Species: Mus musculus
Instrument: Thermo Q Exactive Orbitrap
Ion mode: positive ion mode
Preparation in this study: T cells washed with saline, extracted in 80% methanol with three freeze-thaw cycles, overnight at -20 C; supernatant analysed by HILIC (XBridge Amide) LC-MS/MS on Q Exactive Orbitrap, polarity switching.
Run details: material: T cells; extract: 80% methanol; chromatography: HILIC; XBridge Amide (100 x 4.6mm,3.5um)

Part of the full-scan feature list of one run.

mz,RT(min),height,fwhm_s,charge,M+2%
408.8158,6.67,9.3e4,10,2,-
162.1125,6.67,6.5e4,24,-,-
733.9945,6.69,1.0e5,51,-,-
713.1149,6.69,4.0e4,19,-,-
869.0773,6.69,3.4e4,19,-,-
140.0704,6.69,3.0e4,38,-,-
88.0636,6.72,6.9e4,36,-,-
245.1856,6.72,4.0e4,139,-,-
220.1329,6.72,3.9e4,269,-,-
91.9663,6.72,3.6e4,53,-,-
105.0901,6.72,3.1e4,34,-,-
148.0425,6.72,2.9e4,44,-,-
875.5678,6.72,2.7e4,14,-,-
271.2012,6.72,2.5e4,56,-,-
445.0545,6.75,5.9e4,31,-,-
718.0199,6.75,3.3e4,55,-,-
228.1423,6.75,2.9e4,17,-,-
284.1601,6.75,2.7e4,22,-,-
246.1446,6.75,2.7e4,22,-,-
232.1736,6.75,2.7e4,26,-,-
235.1521,6.75,2.6e4,46,-,-
146.9803,6.75,2.2e4,12,-,-
251.1275,6.78,1.6e5,77,-,-
607.0589,6.78,1.4e5,27,1,57
556.0535,6.78,7.5e4,19,-,-
314.2070,6.78,4.7e4,27,-,-
154.0609,6.78,3.2e4,83,-,-
230.1577,6.81,8.7e4,70,-,-
723.0502,6.81,7.6e4,27,-,-
308.2748,6.81,6.4e4,10,2,-
201.1232,6.81,5.7e4,43,-,-
174.1318,6.81,5.4e4,34,-,-
395.0469,6.81,4.6e4,24,-,-
191.1024,6.81,4.2e4,112,-,-
243.1701,6.81,4.1e4,75,-,-
279.1699,6.81,3.6e4,46,-,-
269.1281,6.81,3.4e4,39,-,-
720.0169,6.81,3.4e4,46,-,-
326.2070,6.81,3.4e4,48,-,-
365.5497,6.81,3.3e4,14,-,-
265.1433,6.81,2.8e4,43,-,-
714.5628,6.81,2.6e4,14,-,-
553.5572,6.81,2.5e4,17,-,-
132.1430,6.81,2.4e4,7,-,-
192.0688,6.81,2.2e4,12,-,-
170.0923,6.81,2.0e4,17,-,-
186.0873,6.81,1.9e4,14,-,-
215.1388,6.84,2.2e5,109,1,-
604.0641,6.84,8.2e4,26,-,-
365.3086,6.84,8.2e4,10,2,-
217.1180,6.84,7.6e4,49,-,-
870.0758,6.84,6.4e4,29,-,-
241.1544,6.84,5.5e4,44,-,-
201.0868,6.84,5.4e4,60,-,-
271.1650,6.84,5.4e4,43,-,-
286.1757,6.84,4.4e4,75,-,-
222.1234,6.84,3.6e4,41,-,-
337.0511,6.84,3.3e4,27,-,-
100.0392,6.84,2.3e4,29,-,-
265.1545,6.84,1.9e4,12,-,-
340.0467,6.86,4.5e5,29,-,-
181.0374,6.86,3.8e5,29,-,-
336.0527,6.86,3.1e5,29,-,-
553.0587,6.86,2.7e5,24,-,-
554.0564,6.86,2.4e5,24,1,-
283.0495,6.86,1.9e5,26,-,-
497.0591,6.86,1.7e5,27,-,-
448.0504,6.86,1.6e5,27,-,-
501.0532,6.86,1.4e5,22,-,-
185.0919,6.86,1.0e5,107,-,-
823.0653,6.86,9.6e4,29,-,-
225.1231,6.86,8.6e4,53,-,-
358.3009,6.86,8.4e4,17,-,-
442.0593,6.86,7.4e4,26,-,-
658.0658,6.86,6.1e4,29,-,-
447.0511,6.86,6.1e4,22,-,-
503.0506,6.86,6.1e4,29,-,-
339.0479,6.86,5.8e4,26,-,-
389.0559,6.86,5.5e4,19,-,-
713.0897,6.86,5.4e4,22,-,-
215.1025,6.86,5.2e4,36,-,-
495.0617,6.86,5.2e4,22,-,-
328.2225,6.86,5.1e4,43,-,-
729.9999,6.86,5.0e4,53,-,-
261.1231,6.86,4.4e4,49,-,-
78.7835,6.86,4.1e4,20,-,-
364.5512,6.86,4.0e4,15,-,-
213.0867,6.86,3.8e4,60,-,-
713.1292,6.86,3.7e4,24,-,-
711.1317,6.86,3.4e4,24,-,-
557.0517,6.86,3.3e4,26,-,-
259.1650,6.86,2.9e4,34,-,-
341.0448,6.86,2.9e4,27,-,-
110.0965,6.86,2.7e4,12,-,-
79.8943,6.86,2.6e4,9,-,-
230.0465,6.86,2.6e4,24,-,-
260.1604,6.86,2.5e4,17,-,-
273.1807,6.86,2.5e4,20,-,-
707.0741,6.89,5.4e5,27,1,-
721.0534,6.89,3.0e5,29,-,-
